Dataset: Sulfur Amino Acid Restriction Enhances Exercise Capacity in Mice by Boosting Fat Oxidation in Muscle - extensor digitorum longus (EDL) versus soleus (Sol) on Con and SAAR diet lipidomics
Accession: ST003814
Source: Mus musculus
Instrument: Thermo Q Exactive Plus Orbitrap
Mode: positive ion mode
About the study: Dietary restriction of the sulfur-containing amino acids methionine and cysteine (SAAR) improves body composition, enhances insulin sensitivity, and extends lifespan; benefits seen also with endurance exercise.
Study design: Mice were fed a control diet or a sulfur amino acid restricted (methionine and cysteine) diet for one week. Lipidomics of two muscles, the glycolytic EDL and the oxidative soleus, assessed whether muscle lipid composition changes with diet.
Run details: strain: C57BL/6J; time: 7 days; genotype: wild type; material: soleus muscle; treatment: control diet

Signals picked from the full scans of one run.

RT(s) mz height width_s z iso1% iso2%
1120 802.692 4.7e6 15 1 55 -
1120 838.690 4.5e6 18 1 50 -
1121 806.569 7.7e6 6 1 49 -
1121 834.599 5.7e6 6 1 54 -
1123 764.675 8.6e7 11 1 52 14
1123 814.687 1.5e7 20 1 66 -
1123 834.753 5.1e6 11 1 62 18
1126 727.578 4.4e6 8 1 50 11
1126 846.753 4.1e6 13 1 58 -
1127 790.691 1.7e8 11 1 55 16
1127 864.706 1.0e7 11 1 63 -
1127 828.706 6.6e6 13 1 58 18
1128 837.520 1.7e7 10 1 47 9
1128 860.769 9.2e6 11 1 62 19
1128 872.768 5.0e6 17 1 60 -
1128 752.675 3.5e6 11 1 56 13
1130 840.706 2.7e7 18 1 57 -
1131 916.795 5.8e6 24 1 66 -
1133 854.721 7.0e6 13 1 62 -
1134 778.691 1.1e7 11 1 52 14
1134 890.722 7.2e6 14 1 61 -
1134 821.660 3.3e6 10 1 56 14
1135 816.707 2.4e8 11 1 56 -
1135 886.784 1.2e7 11 1 60 -
1135 819.715 7.8e6 10 - - -
1135 898.784 6.0e6 15 1 58 -
1137 866.721 3.7e7 20 1 61 -
1137 740.675 2.0e7 8 1 48 13
1138 804.706 2.2e7 11 1 53 17
1141 766.691 1.4e8 8 1 53 14
1141 836.769 1.2e7 8 1 62 18
1141 850.784 5.7e6 10 1 58 17
1141 822.753 3.2e6 8 1 56 -
1141 847.676 2.5e6 8 1 59 14
1142 842.722 2.6e8 10 1 58 19
1142 912.800 1.3e7 10 1 59 22
1142 916.737 1.1e7 11 1 61 -
1142 802.738 8.8e6 132 1 52 -
1142 926.815 7.2e6 8 - - -
1142 924.799 5.1e6 14 1 58 -
